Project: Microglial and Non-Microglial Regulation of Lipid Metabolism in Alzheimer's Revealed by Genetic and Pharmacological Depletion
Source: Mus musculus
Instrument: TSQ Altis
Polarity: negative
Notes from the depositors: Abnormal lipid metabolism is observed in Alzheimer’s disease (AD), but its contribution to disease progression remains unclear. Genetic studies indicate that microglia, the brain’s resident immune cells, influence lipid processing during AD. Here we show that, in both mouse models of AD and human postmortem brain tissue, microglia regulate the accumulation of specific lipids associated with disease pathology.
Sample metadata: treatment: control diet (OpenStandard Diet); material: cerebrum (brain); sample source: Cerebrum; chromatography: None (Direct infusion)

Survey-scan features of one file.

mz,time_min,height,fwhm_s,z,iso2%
993.2,0.71,1.7e4,6,-,-
743.6,0.72,6.8e4,8,-,-
646.5,0.72,5.4e4,10,-,-
668.5,0.72,3.3e4,14,-,-
662.5,0.72,3.2e4,13,-,-
915.3,0.72,3.0e4,6,-,-
918.8,0.72,2.6e4,15,-,-
955.1,0.72,2.6e4,15,-,-
831.2,0.72,2.5e4,6,-,-
925.4,0.72,2.5e4,7,-,-
940.1,0.72,1.9e4,9,-,-
988.3,0.72,1.7e4,6,-,-
808.1,0.74,4.1e4,7,-,-
609.5,0.74,3.0e4,5,-,-
953.5,0.74,3.0e4,14,-,-
705.5,0.74,2.8e4,6,-,-
979.8,0.74,2.8e4,8,-,-
999.4,0.74,2.5e4,12,-,-
637.6,0.74,2.2e4,9,-,-
815.9,0.74,2.2e4,6,-,-
949.7,0.74,2.0e4,7,-,-
663.8,0.74,1.9e4,5,-,-
643.4,0.75,4.6e4,4,-,-
986.9,0.75,4.2e4,5,-,-
649.1,0.75,3.2e4,7,-,-
877.4,0.75,3.1e4,6,-,-
709.1,0.75,2.7e4,6,-,-
947.6,0.75,2.5e4,24,-,-
651.2,0.75,2.3e4,7,-,-
985.2,0.75,2.2e4,14,-,-
972.2,0.75,1.9e4,12,-,-
734.5,0.76,3.8e4,6,-,-
855.6,0.76,3.7e4,14,-,-
870.8,0.76,3.3e4,7,-,-
899.7,0.76,3.0e4,6,-,-
946.2,0.76,2.0e4,6,-,-
966.1,0.76,1.8e4,4,-,-
805.6,0.78,5.4e4,11,-,-
928.8,0.78,3.7e4,4,-,-
699.9,0.78,3.0e4,6,-,-
